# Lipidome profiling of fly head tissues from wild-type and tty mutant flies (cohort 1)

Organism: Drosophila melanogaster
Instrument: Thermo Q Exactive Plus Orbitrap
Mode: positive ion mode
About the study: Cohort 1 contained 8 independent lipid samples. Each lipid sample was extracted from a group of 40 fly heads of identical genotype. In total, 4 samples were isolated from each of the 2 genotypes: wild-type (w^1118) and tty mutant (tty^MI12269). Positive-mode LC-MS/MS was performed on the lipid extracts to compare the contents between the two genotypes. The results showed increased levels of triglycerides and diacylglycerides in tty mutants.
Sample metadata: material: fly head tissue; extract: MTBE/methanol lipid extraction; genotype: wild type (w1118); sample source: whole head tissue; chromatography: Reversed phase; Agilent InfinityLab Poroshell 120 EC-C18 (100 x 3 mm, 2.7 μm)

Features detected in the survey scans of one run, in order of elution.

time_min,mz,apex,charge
12.23,454.282,6.2e4,-
12.23,383.247,5.5e4,-
12.23,582.436,5.1e4,-
12.23,540.326,2.8e5,-
12.23,662.476,2.8e5,1
12.23,344.157,1.6e5,-
12.23,679.500,9.8e4,-
12.23,778.632,8.5e4,-
12.23,902.556,7.6e4,-
12.23,869.515,6.9e4,-
12.23,351.362,6.6e4,-
12.23,828.477,6.5e4,-
12.23,467.409,6.3e4,-
12.23,556.421,6.1e4,-
12.23,608.485,6.0e4,-
12.23,416.410,5.5e4,-
12.23,652.457,5.4e4,-
12.24,788.525,1.4e5,-
12.24,516.426,1.2e5,-
12.24,750.528,1.0e5,-
12.24,377.320,9.1e4,-
12.25,698.473,3.6e5,-
12.25,745.521,2.6e5,-
12.25,367.357,2.1e5,1
12.25,665.495,2.1e5,-
12.25,897.489,1.7e5,-
12.25,602.513,1.4e5,-
12.25,466.322,8.3e4,-
12.25,708.481,7.5e4,-
12.25,420.405,7.1e4,-
12.25,316.126,6.7e4,-
12.25,981.499,6.5e4,-
12.25,384.326,6.0e4,-
12.25,847.473,5.7e4,-
12.25,435.314,4.9e4,-
12.26,744.562,4.6e5,1
12.26,488.395,2.8e5,-
12.26,791.526,2.4e5,-
12.26,847.533,1.8e5,-
12.26,383.315,1.7e5,-
12.26,329.243,1.7e5,-
12.26,607.481,1.3e5,-
12.26,857.565,1.2e5,-
12.26,447.347,9.0e4,-
12.26,400.254,6.5e4,-
12.26,566.913,6.3e4,-
12.27,726.507,3.8e5,1
12.27,713.494,1.1e5,-
12.27,372.347,9.6e4,-
12.27,355.321,8.4e4,-
12.27,477.355,8.3e4,-
12.27,356.352,5.7e4,-
12.27,796.549,5.6e4,-
12.27,781.675,5.4e4,-
12.27,349.346,5.1e4,-
12.28,472.400,4.0e5,-
12.28,465.319,2.9e5,-
12.28,545.461,1.0e5,-
12.28,385.331,9.8e4,-
12.28,500.431,7.8e4,-
12.28,757.521,5.9e4,-
12.28,704.691,5.4e4,-
12.28,331.002,5.1e4,-
12.29,664.491,5.0e5,-
12.29,812.505,1.0e5,1
12.29,363.227,8.4e4,-
12.29,384.319,6.0e4,-
12.29,636.450,1.2e5,-
12.29,885.596,6.9e4,-
12.29,878.966,6.2e4,-
12.29,531.445,5.8e4,-
12.29,358.332,5.6e4,-
12.30,417.300,8.4e4,-
12.30,797.517,6.0e4,-
12.30,450.333,5.8e4,-
12.31,651.507,1.8e5,-
12.31,1011.638,1.3e5,-
12.31,473.403,1.2e5,-
12.31,724.422,1.2e5,-
12.31,425.362,6.4e4,-
12.31,848.536,6.4e4,-
12.32,735.500,4.3e5,-
12.32,462.370,1.3e5,-
12.32,791.552,1.1e5,-
12.32,802.560,8.2e4,-
12.32,748.513,7.5e4,-
12.32,474.379,7.3e4,-
12.32,736.476,7.0e4,-
12.32,746.568,6.5e4,-
12.32,746.498,6.3e4,-
12.32,827.590,5.5e4,-
12.33,530.442,1.5e5,-
12.33,686.387,1.5e5,1
12.33,705.516,1.5e5,-
12.33,776.545,1.4e5,-
12.33,537.488,9.7e4,-
12.33,379.357,6.9e4,-
12.33,324.274,5.7e4,-
12.34,441.297,4.5e5,1
12.34,743.483,3.1e5,1
